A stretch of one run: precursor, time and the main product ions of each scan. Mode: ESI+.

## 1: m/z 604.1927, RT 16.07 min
(604.1924,9999) (602.3922,220) (602.2527,292) (586.1797,437) (575.2288,177) (568.4254,217) (567.4101,643) (553.7986,140) (551.3151,149) (501.1828,143) (481.1400,152) (430.0728,140) (398.3451,157) (354.0994,171) (344.1407,146) (341.1673,152) (335.1029,463) (334.1089,1100) (333.0911,1261) (332.0614,186) (329.1182,143) (316.0996,186) (315.0673,297) (297.0635,189) (294.1198,146) (293.0740,495) (275.0684,191) (271.0895,180)

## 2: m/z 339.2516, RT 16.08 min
(337.1680,8060) (325.3479,5523) (323.9765,3581) (323.2297,3285) (321.2696,6271) (321.1084,6121) (320.1380,9999) (316.0970,4030) (306.0281,4628) (305.0953,4180) (303.2692,2537) (302.2202,7019) (298.1456,3581) (295.2373,6420) (294.0854,5074) (291.1978,3581) (287.1546,3135) (281.0756,3581) (279.1609,5972) (279.0545,7611) (274.1171,6121) (272.0825,6271) (224.0538,2836) (178.0497,4628) (143.0944,4329) (125.0935,7312) (119.0845,6121) (97.0672,6271)

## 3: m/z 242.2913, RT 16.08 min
(240.2168,1097) (197.0588,2645) (170.0790,2903) (165.0836,4128) (152.0607,7936) (145.0730,1097) (135.0744,2322) (132.0535,903) (131.1586,2322) (130.1523,9999) (130.0764,2000) (128.0646,1742) (121.0775,2903) (112.0333,1161) (96.0457,2258) (95.0523,2645)

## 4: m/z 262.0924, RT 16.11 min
(262.0901,5102) (128.0386,229) (127.0374,1071) (126.0351,9999) (113.0274,422) (112.0165,284) (100.0241,287) (99.0220,2724) (97.0064,295)

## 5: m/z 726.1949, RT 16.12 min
(711.2154,571) (700.7613,502) (635.2208,521) (583.2385,502) (550.1136,532) (468.1331,492) (449.1756,541) (439.1172,807) (436.1177,856) (432.1487,610) (431.1381,3237) (430.1344,9999) (413.1935,590) (412.2933,649) (412.1210,1083) (359.1320,521) (329.1184,561) (316.1032,915) (315.0823,758) (298.0810,1240) (297.0791,4477) (286.0817,649) (285.0780,876) (280.0737,1407) (279.0639,1516) (274.2326,482) (271.0972,590) (262.0944,630)

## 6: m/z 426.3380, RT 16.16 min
(426.3335,9999) (398.3077,105) (393.2438,105) (393.0911,84) (391.2950,103) (390.1145,82) (382.3302,145) (381.3324,1025) (380.3309,3579) (378.2905,119) (368.1084,136) (365.3107,122) (364.2984,103) (355.2771,101) (351.0757,182) (297.0784,224) (173.0572,112) (143.0919,80) (128.0478,82) (126.1161,87) (122.0233,96) (118.0711,96) (117.0644,84) (111.0021,91) (107.0789,94) (105.0678,103) (99.0947,206) (98.0920,1119)

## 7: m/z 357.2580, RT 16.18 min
(355.2679,1581) (355.1054,1348) (340.2545,2180) (339.2563,6855) (323.0956,3493) (322.2444,1847) (321.2391,9999) (310.2488,1431) (309.2339,981) (303.2406,1681) (298.1412,1282) (297.0714,1847) (295.2278,2578) (292.2374,848) (291.2240,3227) (286.2278,848) (279.1065,1065) (274.2313,1380) (201.0484,1248) (151.1270,898) (145.1030,832) (134.1227,815) (125.0884,932) (123.1118,1348) (121.0956,981) (119.0812,1647) (109.0843,1514) (107.0862,1481)

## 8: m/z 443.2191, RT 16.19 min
(441.2068,915) (441.0550,756) (427.2763,1090) (425.1854,828) (406.1411,915) (400.1800,1642) (399.1732,9999) (393.0987,828) (385.1646,1003) (373.2712,1163) (368.0379,756) (355.1068,974) (351.0913,1148) (321.0919,945) (312.1259,814) (311.1183,814) (297.0823,1584) (293.0829,1032) (289.0979,1032) (281.1047,756) (278.1791,1032) (263.0916,785) (247.0810,1453) (173.0602,2863) (145.0678,1294) (107.0523,872) (105.0656,1061) (93.0630,1279)

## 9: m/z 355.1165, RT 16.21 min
(353.2113,610) (339.2496,1026) (339.0858,244) (328.0732,203) (325.0958,343) (324.0879,2010) (323.0896,9999) (321.2509,1152) (309.2370,578) (298.0741,1238) (297.0751,6855) (279.0913,343) (277.0959,203) (267.0665,339) (253.0765,208) (221.1509,235) (198.0605,203) (173.0636,998) (151.1125,262) (148.9564,212) (137.0453,325) (134.0774,235) (119.0782,307) (103.0528,267)

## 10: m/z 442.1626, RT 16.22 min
(442.1652,9999) (440.1328,212) (426.1465,197) (425.1573,215) (424.3201,464) (423.2659,285) (409.3598,143) (408.1021,155) (399.1602,862) (387.2526,161) (373.2954,161) (372.4595,146) (369.1162,188) (355.1100,252) (351.0826,267) (339.1527,197) (320.1379,158) (281.1382,255) (280.1259,149) (271.1143,146) (173.0644,218) (154.0900,143) (134.0598,146) (131.1051,146) (108.0463,140) (107.0698,188) (106.0659,249) (99.0468,155)

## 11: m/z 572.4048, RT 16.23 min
(570.2092,4080) (569.3793,5437) (555.3748,4080) (555.1343,5038) (554.1166,6481) (545.2812,4080) (519.4005,6238) (510.1191,4320) (483.3683,5517) (477.0779,5278) (399.1152,5118) (396.3104,7439) (379.1037,4799) (373.1386,4240) (354.1527,5597) (341.2318,6558) (312.0634,6960) (305.0952,5677) (297.0685,9999) (288.2841,5118) (285.0711,4240) (283.1770,6481) (279.0719,5357) (278.0838,6481) (274.1407,4479) (271.1010,4080) (259.0931,6717) (137.0650,4160)

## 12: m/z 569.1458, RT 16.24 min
(567.2717,4975) (566.3792,3850) (552.1918,2863) (551.1248,3850) (550.1592,6244) (549.1742,4130) (540.1778,2629) (527.1404,4460) (521.1641,2488) (506.1879,2534) (471.1168,2910) (466.2333,2583) (426.1829,2488) (384.0919,6386) (343.0584,4414) (311.0537,7607) (301.1087,3381) (300.0935,3051) (297.0839,2771) (286.0789,2534) (285.0911,3332) (284.1498,2722) (282.1128,3615) (279.0776,3942) (271.0950,9999) (259.0871,4130) (253.0793,3850) (120.0414,2488)

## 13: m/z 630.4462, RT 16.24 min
(628.2144,3415) (627.1956,3230) (614.1893,4099) (613.4076,8012) (612.1754,4782) (611.1378,3291) (610.2040,3479) (593.1262,3044) (581.1349,3291) (552.0479,3974) (468.1140,2856) (428.1241,2856) (423.1964,3291) (411.2826,4099) (410.0975,2856) (370.1347,5590) (365.2695,2795) (347.1526,2856) (342.0898,2856) (311.0966,3850) (309.0659,3291) (305.0577,4162) (297.0695,9999) (288.2762,2981) (285.0847,4533) (279.0577,3850) (117.0490,2981) (109.1224,3725)

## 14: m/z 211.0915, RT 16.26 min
(211.0937,613) (169.0787,848) (168.0673,330) (167.0608,286) (142.0640,637) (141.0519,655) (140.0486,2120) (139.0526,503) (116.0547,1102) (115.0535,9999) (114.0399,254) (113.0356,527)

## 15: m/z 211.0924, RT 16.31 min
(211.0915,365) (193.0793,213) (169.0766,893) (168.0704,542) (167.0609,347) (142.0639,435) (141.0543,754) (140.0490,2810) (139.0537,497) (116.0532,1058) (115.0534,9999) (114.0410,262) (113.0370,302)

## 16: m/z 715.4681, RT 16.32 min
(715.4645,9999) (713.4407,139) (698.1788,91) (547.3463,96) (499.4009,93) (461.3845,95) (460.3857,260) (436.2735,141) (425.3660,207) (424.3681,189) (386.0966,155) (373.2798,106) (364.1025,85) (342.2816,106) (339.2656,171) (323.1721,199) (316.2556,91) (314.2262,83) (312.1384,699) (298.2618,95) (297.0676,93) (259.0975,85) (256.0890,297) (135.1113,96) (119.0835,126) (109.0921,134) (107.0881,140) (95.0778,231)

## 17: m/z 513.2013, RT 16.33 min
(511.3194,385) (495.1713,348) (479.3621,516) (466.1654,472) (464.2037,282) (457.1714,407) (440.1495,548) (349.1151,282) (320.1035,271) (312.1120,309) (298.0839,1368) (297.0758,9999) (293.0934,315) (285.0724,1058) (267.1002,326) (263.0674,277) (250.0737,304) (229.1219,402) (173.0581,586) (156.0891,342) (144.0854,1048) (143.0765,315) (133.0825,342) (130.0664,1009) (129.0685,489) (121.0970,304) (115.0627,293) (108.0725,288)

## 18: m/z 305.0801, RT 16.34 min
(305.0831,9999) (303.2205,2369) (303.0939,1150) (291.2751,836) (290.2251,871) (288.7809,174) (288.2886,314) (287.2068,1289) (286.1923,1603) (277.2451,1394) (272.1346,2369) (269.1531,1672) (267.0687,1115) (230.7650,488) (200.9060,1219) (144.0741,1150) (130.0663,1428) (120.0429,1289) (119.0028,418) (109.0943,592) (107.0813,1777) (106.0670,1045) (105.0860,1255) (97.0925,1567)

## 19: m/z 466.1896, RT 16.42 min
(464.3035,2064) (464.1677,3257) (449.3147,1454) (449.1433,2500) (448.2126,2151) (447.1591,1337) (446.7374,1395) (433.1324,2239) (415.3057,1860) (406.1334,1919) (389.0455,1656) (373.1301,1919) (355.1194,2035) (353.1302,3952) (343.0447,1715) (323.1068,1395) (312.0949,1860) (301.2112,1483) (298.9825,1424) (298.0633,1802) (297.0634,3720) (292.1112,1454) (279.1101,1570) (269.0908,1744) (266.1367,9999) (114.0369,1628) (106.0677,2384) (94.0612,2413)

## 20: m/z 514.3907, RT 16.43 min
(501.1414,2398) (498.2505,2262) (494.1330,3620) (484.1892,2217) (481.3544,2715) (480.0724,2217) (479.3571,7240) (467.1723,3845) (466.1793,4887) (464.2689,3664) (463.1789,2353) (459.3217,2671) (441.3086,3982) (410.1370,2624) (367.0932,2851) (358.0966,2671) (353.1011,3891) (333.0911,2578) (298.0885,7240) (297.0752,9999) (291.2001,2851) (276.0697,2307) (275.0796,2262) (266.1385,4523) (253.0967,2895) (132.0680,2578) (108.0410,3393) (105.0670,2534)

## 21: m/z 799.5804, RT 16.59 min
(767.2806,1246) (749.2975,1373) (730.5992,1246) (596.4471,1406) (567.2242,1278) (533.3246,1598) (526.2009,1214) (426.1109,1150) (422.1218,1278) (414.1240,1182) (395.1205,1182) (394.2371,1054) (393.1324,3481) (392.1768,1118) (391.1674,1054) (389.1039,1022) (380.1339,1182) (378.1445,1182) (377.2787,1086) (374.2763,5717) (373.2763,2683) (371.3666,1278) (359.2360,1661) (357.2674,1629) (355.2519,9999) (354.0912,1470) (339.2517,1341) (267.1835,1278)

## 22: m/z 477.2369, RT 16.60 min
(477.2385,9999) (475.3355,1310) (462.1514,662) (461.1912,687) (460.2120,2075) (459.2305,5864) (448.2099,843) (445.1837,817) (443.3300,584) (435.2215,4487) (424.3085,739) (423.2968,687) (421.1805,662) (418.2237,662) (417.2191,2802) (361.0912,610) (355.2601,1582) (353.2375,1206) (333.1485,662) (326.1747,584) (280.1559,1673) (278.1615,726) (175.0806,584) (173.0560,1012) (155.0754,610) (111.0483,662) (94.0755,622) (90.0411,584)

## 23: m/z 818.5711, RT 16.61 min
(818.5834,1671) (802.5601,385) (801.5857,1251) (800.5724,965) (783.5645,445) (782.5688,450) (412.1357,226) (392.2857,1161) (391.2794,597) (376.2789,286) (375.2788,2773) (374.2776,9042) (373.2730,7035) (358.2795,325) (357.2701,2866) (356.2652,9999) (355.2629,7821) (338.2680,334) (337.2569,308) (320.2504,272) (319.2403,283) (261.1821,233) (107.0794,260)

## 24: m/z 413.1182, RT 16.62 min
(413.1171,1517) (397.2462,541) (381.3672,588) (361.1222,518) (355.2592,765) (355.0982,1211) (354.1047,812) (353.1021,5175) (325.0607,965) (323.0537,635) (322.0910,929) (321.0779,9999) (320.2202,541) (316.1094,565) (312.0839,1070) (299.1953,506) (294.0741,835) (289.1033,671) (281.0414,1870) (280.0795,623) (279.1450,600) (277.1561,706) (277.0705,1188) (270.0683,1070) (139.9677,659) (121.0569,917) (95.0537,506) (91.0493,647)

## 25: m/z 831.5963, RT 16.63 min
(818.5823,1266) (817.5815,5283) (799.5672,565) (427.3226,1053) (426.3208,7128) (424.3057,379) (391.2820,427) (374.2740,556) (373.2734,4087) (371.2552,256) (356.2657,1070) (355.2630,9999) (337.2507,437) (319.2402,314)

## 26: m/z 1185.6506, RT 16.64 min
(839.5627,937) (837.5970,459) (836.6058,1019) (835.6059,3313) (834.6137,6454) (819.5789,476) (818.5779,721) (817.5720,1589) (777.3624,768) (765.2757,409) (761.3448,844) (760.3267,2130) (507.2669,535) (506.2752,1256) (431.2764,2531) (428.3274,456) (427.3199,2027) (426.3209,9999) (424.3029,456) (413.2574,558) (408.3154,418) (391.2904,666) (389.2663,359) (374.2762,2323) (373.2720,8940) (356.2634,1031) (355.2621,6132) (335.0214,564)

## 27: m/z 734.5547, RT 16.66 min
(719.5509,369) (718.5300,1505) (717.8096,209) (717.5240,3269) (700.4886,406) (699.4986,435) (428.3344,440) (427.3192,3308) (426.3201,9999) (391.2777,1162) (384.1436,364) (374.2724,696) (373.2713,3701) (357.2676,348) (356.2617,2507) (356.1061,215) (355.2639,9667) (337.2521,641) (327.2586,238) (326.2662,1761) (319.2393,256) (307.1896,233) (301.2172,215) (276.1856,225) (275.1996,217) (273.2202,1112) (255.2020,801) (105.0642,351)

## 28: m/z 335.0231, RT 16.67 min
(333.1803,716) (330.0997,673) (319.2837,998) (319.1054,1236) (318.9212,325) (317.9875,1041) (317.2041,737) (315.1041,1106) (301.8792,477) (301.2280,998) (291.0633,1041) (290.0791,825) (276.0773,759) (275.2666,868) (260.0418,1084) (257.0709,933) (256.0682,3623) (255.0670,9999) (254.7974,477) (219.8240,825) (152.0652,868) (133.8937,260) (133.8277,282) (127.1156,673) (121.0256,976) (106.0772,1041) (91.0445,737) (77.0191,369)

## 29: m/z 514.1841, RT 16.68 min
(514.1887,1127) (512.2050,973) (497.1742,682) (481.3213,695) (480.2831,1196) (478.1761,918) (447.9681,751) (407.1382,668) (379.0989,682) (354.0956,1057) (316.1467,695) (315.1551,1975) (314.1397,9999) (311.0958,1182) (309.2187,668) (299.1119,1349) (294.1165,654) (280.1467,1307) (272.0912,751) (271.0941,876) (260.1235,1460) (254.1226,1877) (185.0552,1168) (181.0869,654) (135.1153,737) (104.0553,654) (103.0492,1697) (98.0906,793)

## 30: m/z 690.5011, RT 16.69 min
(690.5003,6684) (675.4797,1830) (674.4746,4668) (673.4675,9999) (673.2072,835) (672.2146,1368) (671.1876,2276) (481.3398,1542) (472.1278,864) (431.2636,778) (426.3232,821) (423.2937,965) (420.1352,835) (375.1351,821) (373.2762,850) (365.2534,2435) (351.2062,821) (323.0600,965) (316.1186,1239) (311.1335,778) (309.2097,792) (307.2091,1802) (292.1061,879) (283.0526,2175) (280.0951,1023) (265.1802,951) (173.0571,994) (97.0561,792)

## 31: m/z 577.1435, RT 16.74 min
(577.1416,9999) (335.0240,248) (320.0608,388) (319.0540,1744) (307.0575,152) (293.0790,161) (282.0833,1058) (281.0778,5883) (263.0554,153) (255.0671,149)

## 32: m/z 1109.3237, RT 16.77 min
(557.1705,844) (556.1680,3342) (555.1637,9999) (537.1549,243) (495.1392,299) (298.0763,222) (297.0768,1368) (271.0950,1034) (260.1005,276) (259.0970,1629)

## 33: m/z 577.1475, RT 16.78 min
(577.1450,9999) (335.0839,263) (320.0530,405) (319.0561,2002) (307.0558,156) (297.0766,120) (282.0876,684) (281.0764,5180) (263.0643,164) (255.0620,111)

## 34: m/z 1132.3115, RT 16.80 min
(579.1544,927) (578.1490,3667) (577.1461,9999) (558.1743,221) (557.1709,613) (556.1675,745) (555.1608,474) (319.0565,916) (297.0714,210) (282.0804,501) (281.0783,2312) (259.0971,226)

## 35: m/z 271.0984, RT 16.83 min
(269.0782,5861) (257.1275,9827) (254.0818,8103) (252.9566,2241) (174.0513,9999) (137.0544,7585) (135.0877,1207) (119.1518,4482) (116.0467,7930) (105.0584,7585) (93.0651,6034)

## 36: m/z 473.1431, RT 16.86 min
(471.3196,4924) (471.1105,6590) (470.3547,5757) (455.3309,6439) (454.3188,5984) (454.1314,3939) (437.3115,9999) (436.3210,7954) (429.1345,6742) (426.1396,5302) (420.3278,3939) (418.3215,4772) (413.1771,4545) (393.3663,4242) (392.0760,4015) (356.1196,3863) (294.1046,5075) (293.0696,6363) (289.2029,3939) (257.8745,4015) (257.1562,3863) (222.1694,4091) (156.0670,5075) (149.0163,6893) (145.0818,4091) (126.0902,4621) (108.0959,4091) (105.0516,6817)

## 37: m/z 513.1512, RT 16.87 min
(511.2040,2878) (497.1462,399) (496.3127,278) (496.1455,2827) (495.1446,9999) (494.1936,1127) (493.2012,915) (480.3515,295) (479.3506,680) (479.1531,338) (478.1188,338) (477.1289,3586) (471.1617,265) (469.1641,403) (453.1340,408) (441.2831,273) (398.1203,286) (394.1212,347) (391.0879,273) (373.1215,282) (363.1058,312) (361.0630,273) (332.0833,351) (327.1941,442) (297.0719,1015) (285.0740,256) (275.0595,355) (173.0640,642)

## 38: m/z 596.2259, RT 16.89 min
(596.2217,9999) (594.3525,2197) (594.1308,5273) (593.1186,2032) (580.1664,1813) (579.1671,2719) (578.1625,2362) (562.1445,2995) (561.1807,2197) (491.1627,1867) (396.1733,2142) (375.1363,1621) (369.1410,1621) (337.0966,2362) (334.0934,2252) (326.1343,4943) (323.0005,1538) (320.1194,1758) (315.1093,1566) (313.1049,1703) (302.2575,1566) (299.0849,1621) (297.0521,3735) (283.0991,1786) (276.0901,1566) (271.0956,1731) (174.0616,1648) (97.0595,1621)

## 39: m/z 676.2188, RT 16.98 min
(676.2137,9999) (674.4217,209) (674.1723,532) (673.3242,124) (659.1506,233) (658.1829,166) (657.1517,440) (656.1471,145) (479.1573,168) (433.2425,157) (415.1002,124) (407.1500,322) (406.2737,131) (406.1288,1499) (389.1268,221) (388.1216,555) (379.3158,161) (378.1072,299) (361.0994,134) (333.2175,127) (333.0854,470) (332.0888,1754) (323.1690,120) (314.0717,343) (293.0730,456) (286.0677,122) (275.1022,136) (267.0774,219)

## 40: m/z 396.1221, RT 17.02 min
(394.3094,5983) (378.1224,3333) (371.1437,4614) (361.2932,4357) (359.1719,4614) (350.2202,4273) (347.2171,6409) (335.2220,3847) (332.1244,4016) (329.1582,3419) (319.0903,3590) (310.0974,4956) (297.1140,3590) (281.0362,4273) (270.0638,3505) (266.1104,3931) (211.1420,3505) (143.0979,3248) (130.0718,3248) (125.1266,3248) (110.0506,3419) (107.0964,4445) (105.0710,9999) (103.0455,3674) (98.0929,4357) (96.0737,5212) (95.0432,3931) (91.0593,3419)

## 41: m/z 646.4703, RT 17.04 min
(646.4708,3872) (644.4528,1138) (644.2286,1908) (628.2581,1412) (626.2127,1211) (613.1298,991) (612.4379,2824) (611.4318,9999) (608.0609,899) (551.1684,972) (505.3975,972) (489.2063,862) (459.2874,1963) (450.1324,1266) (401.0423,1046) (390.0952,899) (361.0938,972) (355.2176,972) (353.2097,1119) (351.1967,936) (347.0909,881) (334.0798,954) (297.0674,1889) (285.2316,1487) (266.0355,972) (255.0906,1174) (130.0598,844) (117.0994,844)

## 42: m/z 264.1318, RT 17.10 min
(264.1299,3825) (208.0599,632) (196.0581,491) (181.0450,772) (180.0939,597) (166.0012,666) (165.0182,544) (164.0180,2403) (148.0560,2439) (147.0923,1351) (139.1540,368) (133.0660,877) (123.8922,403) (123.0660,2315) (122.0572,1684) (121.0490,9999) (119.0844,649) (110.0646,544) (107.0294,666) (106.0438,2315) (103.0525,702) (97.0626,807) (95.0198,983) (94.0386,614) (92.0157,666) (91.0404,929)

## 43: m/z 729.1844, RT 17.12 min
(729.1857,9999) (727.2041,1240) (726.2006,487) (711.1426,551) (575.1286,817) (557.1607,588) (471.1883,487) (467.1758,468) (465.1534,496) (445.1105,2314) (444.1595,478) (435.0990,542) (433.1125,744) (417.1240,523) (414.1505,532) (400.3562,478) (387.2526,450) (339.3637,459) (339.0783,615) (324.1908,487) (310.0751,514) (309.0791,1056) (298.0699,670) (297.0696,1717) (285.0648,1130) (279.0699,900) (267.0546,478) (264.1391,1249)

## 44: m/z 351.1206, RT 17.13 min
(336.0687,3134) (335.0858,6938) (334.1226,5673) (328.0622,2612) (318.0632,3581) (309.3210,3432) (307.0667,3134) (303.1501,4553) (299.0805,2387) (291.1098,2685) (285.1515,2387) (283.2011,2387) (280.2053,2910) (272.0584,2612) (271.0608,4851) (267.2054,2837) (249.1128,3359) (205.0965,3283) (173.0574,9999) (145.0668,4401) (144.0951,2612) (131.0505,2837) (130.0662,2239) (117.0672,2910) (115.0474,2986) (107.0124,3283) (103.0536,2910) (91.0520,2761)

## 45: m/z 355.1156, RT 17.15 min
(355.1202,5131) (353.2379,2203) (340.2713,1382) (339.2624,3156) (339.0715,1974) (337.1120,2138) (335.1910,1415) (321.2630,3781) (320.2254,1941) (318.2150,1677) (318.1152,1415) (313.0794,1481) (294.1689,2434) (287.2012,1776) (263.2108,1382) (251.1416,1382) (202.1284,1415) (201.0571,2368) (173.0544,9999) (145.0641,2007) (133.1030,2335) (121.0612,1382) (117.0692,1677) (116.0529,1842) (115.0495,1349) (109.0988,1842) (105.0673,1677) (91.0463,1514)

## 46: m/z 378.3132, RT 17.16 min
(378.3132,9999) (376.3144,370) (363.2616,147) (362.2127,75) (362.1018,82) (361.2185,78) (359.2571,86) (358.9833,75) (358.2889,211) (346.3702,75) (329.3450,80) (272.1043,78) (271.1099,80) (266.0994,117) (256.8757,78) (253.1895,77) (251.8025,80) (157.1234,98) (146.0745,103) (131.0740,88) (118.0639,128) (117.1043,90) (110.0583,109) (107.0848,170) (105.0797,84) (99.0395,78) (98.0924,1484) (91.0499,88)

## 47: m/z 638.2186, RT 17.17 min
(638.2105,9999) (636.2403,1817) (635.2978,1428) (620.2645,990) (619.2533,1363) (617.2888,958) (600.3290,1315) (585.1784,925) (579.3072,861) (476.1300,812) (401.1720,1348) (400.1516,2370) (399.1522,4235) (381.1466,828) (370.1277,1655) (363.0946,828) (357.2550,861) (357.1262,4497) (356.1241,9218) (338.1232,1120) (328.2571,876) (328.1253,1850) (312.0909,1330) (286.0416,828) (277.0789,1185) (199.1054,812) (130.0388,1218) (98.1099,828)

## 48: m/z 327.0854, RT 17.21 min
(327.0855,9999) (313.0622,545) (312.0604,2158) (310.1795,526) (296.0571,52) (294.0533,58) (293.0412,87) (283.0646,232) (281.0411,126) (276.2106,57) (275.2155,89) (272.7479,58) (270.2568,57) (269.0470,168) (255.0651,89) (254.0392,61) (135.0469,86) (131.0428,55) (122.0054,64) (115.0564,80) (108.0169,61) (106.0620,55) (105.0696,251) (97.0282,83) (95.0065,90)

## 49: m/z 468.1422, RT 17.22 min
(453.1239,1365) (451.3241,773) (451.1452,462) (437.1132,2297) (436.1164,6747) (435.1365,554) (432.2931,462) (431.2693,568) (417.3331,4299) (414.2742,804) (413.2677,1608) (399.3316,4792) (397.2991,727) (395.2808,462) (393.0993,1077) (392.1217,1993) (382.3152,773) (381.3134,9999) (363.3057,1501) (354.2719,478) (337.1204,515) (325.0302,1341) (307.0331,1296) (264.0621,531) (263.0585,2472) (145.1035,698) (121.1058,561) (105.0704,948)

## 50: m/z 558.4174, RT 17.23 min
(558.4125,2597) (556.4072,666) (544.1004,572) (543.3915,590) (542.3936,760) (542.1690,735) (541.3982,2110) (539.3579,837) (456.1288,590) (455.1393,3503) (454.1274,9999) (436.1166,2563) (418.1084,1512) (406.1050,1341) (373.2665,564) (372.0933,564) (355.2511,615) (349.2481,624) (349.1094,923) (309.1718,581) (301.2406,666) (298.0805,854) (291.2173,1461) (285.0649,1119) (284.0717,590) (283.0625,1017) (266.0563,1179) (117.0941,1692)

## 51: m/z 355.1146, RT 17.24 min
(353.2337,4589) (353.1459,3698) (338.1103,3012) (337.2178,3425) (336.0037,2876) (321.3487,5273) (321.1483,2876) (319.2260,5478) (308.1341,7260) (303.2688,5068) (301.2162,3152) (295.2582,2876) (294.2404,3903) (291.2300,4040) (287.2025,3288) (285.2221,5000) (282.2731,2944) (273.2009,5751) (255.0657,6093) (181.0725,3012) (173.0564,9999) (161.1317,3425) (154.0587,6987) (145.1072,3288) (125.0928,5683) (109.0992,4314) (107.0804,5205) (105.0693,4245)

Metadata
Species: Bacteria (unidentified marine isolate)
MS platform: micrOTOF-Q II
Insecticidal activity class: B
Material: bacterial culture extract
Extract: ethyl acetate
Method: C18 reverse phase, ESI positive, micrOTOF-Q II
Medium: A1 liquid medium
Data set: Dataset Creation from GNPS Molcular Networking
